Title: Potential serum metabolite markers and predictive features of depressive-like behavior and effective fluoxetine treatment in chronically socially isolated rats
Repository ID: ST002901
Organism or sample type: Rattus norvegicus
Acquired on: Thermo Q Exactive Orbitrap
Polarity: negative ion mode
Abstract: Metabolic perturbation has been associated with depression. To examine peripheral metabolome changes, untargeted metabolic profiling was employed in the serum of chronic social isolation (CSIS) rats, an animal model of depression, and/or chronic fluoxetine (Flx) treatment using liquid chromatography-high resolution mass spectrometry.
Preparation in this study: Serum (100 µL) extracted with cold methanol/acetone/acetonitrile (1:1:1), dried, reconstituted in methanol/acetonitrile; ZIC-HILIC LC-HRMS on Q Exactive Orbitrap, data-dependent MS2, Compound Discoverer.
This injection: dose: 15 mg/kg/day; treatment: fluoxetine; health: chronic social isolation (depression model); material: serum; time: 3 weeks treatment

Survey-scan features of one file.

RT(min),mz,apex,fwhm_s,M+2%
6.54,517.2826,5.7e4,13,-
6.54,236.0486,4.0e4,13,-
6.60,337.0387,4.5e5,13,-
6.60,433.1138,2.6e5,13,-
6.60,301.0563,2.5e5,49,-
6.60,246.0077,2.4e5,13,-
6.60,279.6140,2.3e5,13,-
6.60,126.9372,2.3e5,36,-
6.60,228.0102,2.0e5,13,-
6.60,280.6222,1.7e5,13,-
6.60,230.9970,1.4e5,16,-
6.60,221.0670,1.4e5,20,-
6.60,453.0956,1.2e5,13,-
6.60,73.0296,1.1e5,30,-
6.60,349.0023,8.8e4,13,-
6.60,247.0281,8.7e4,13,-
6.60,89.0025,8.0e4,59,-
6.60,710.2674,6.6e4,10,-
6.60,428.9591,6.3e4,13,-
6.60,110.9771,6.2e4,16,-
6.60,248.0799,5.7e4,16,-
6.60,380.1745,5.2e4,13,-
6.60,277.0734,5.1e4,26,-
6.60,262.9862,4.9e4,13,-
6.60,63.9925,4.0e4,20,-
6.60,277.0384,3.8e4,10,-
6.60,166.0518,3.0e4,20,-
6.60,164.8370,2.9e4,23,-
6.60,309.1740,2.7e4,23,-
6.60,322.0959,2.6e4,20,-
6.60,96.9610,2.5e4,43,-
6.60,133.9930,2.4e4,23,-
6.60,293.6298,2.2e4,23,-
6.60,297.1526,2.1e4,26,-
6.60,170.8341,2.1e4,16,-
6.60,154.9972,2.0e4,20,-
6.60,129.9770,2.0e4,23,-
6.60,323.9026,1.9e4,13,-
6.60,117.9300,1.6e4,63,-
6.60,160.0262,1.4e4,26,-
6.60,256.0598,1.3e4,16,-
6.65,147.0310,4.9e5,30,-
6.65,207.9946,4.4e5,16,-
6.65,117.0207,3.3e5,63,-
6.65,289.0386,3.2e5,13,-
6.65,251.0773,3.1e5,13,-
6.65,214.9743,3.0e5,10,-
6.65,356.0986,2.7e5,13,-
6.65,164.0588,2.6e5,10,-
6.65,132.8690,2.6e5,56,-
6.65,116.9299,2.6e5,20,-
6.65,376.6430,2.5e5,16,-
6.65,222.0809,2.4e5,10,-
6.65,269.0877,2.2e5,13,-
6.65,221.9738,1.6e5,10,-
6.65,203.0680,1.4e5,16,-
6.65,207.0515,1.4e5,26,-
6.65,268.0378,1.3e5,20,-
6.65,164.0398,1.2e5,10,-
6.65,456.2089,1.1e5,13,-
6.65,265.1477,8.5e4,16,-
6.65,89.0204,8.0e4,16,-
6.65,160.8979,7.4e4,23,-
6.65,168.0165,7.1e4,13,-
6.65,173.0575,6.9e4,16,-
6.65,115.0050,6.0e4,63,-
6.65,283.1032,5.5e4,20,-
6.65,279.1083,5.3e4,13,-
6.65,263.0226,5.2e4,16,-
6.65,264.0546,5.1e4,13,-
6.65,325.1841,4.9e4,16,-
6.65,130.0885,4.8e4,16,-
6.65,310.0964,4.7e4,33,-
6.65,311.1687,4.3e4,16,-
6.65,324.9654,4.2e4,13,-
6.65,345.0396,4.0e4,13,-
6.65,326.9621,4.0e4,13,-
6.65,212.0029,3.9e4,13,-
6.65,291.1085,3.8e4,16,-
6.65,360.1275,3.5e4,16,-
6.65,321.1190,3.1e4,20,-
6.65,391.0880,3.1e4,16,-
6.65,205.0358,3.1e4,26,-
6.65,144.9605,3.0e4,16,-
6.65,146.0470,3.0e4,33,-
6.65,218.0674,2.9e4,46,-
6.65,201.0233,2.9e4,16,-
6.65,191.0570,2.8e4,16,-
6.65,303.9890,2.6e4,13,-
6.65,164.8919,2.2e4,20,-
6.65,116.0730,2.1e4,33,-
6.65,348.1123,2.0e4,29,-
6.65,159.0308,1.9e4,46,-
6.65,143.0724,1.7e4,83,-
6.65,137.9878,1.6e4,20,-
6.65,195.0339,1.5e4,122,-
6.65,172.9920,1.4e4,43,-
6.65,172.0625,1.3e4,86,-
6.65,475.0886,1.2e4,29,-
6.65,115.0162,1.1e4,76,-
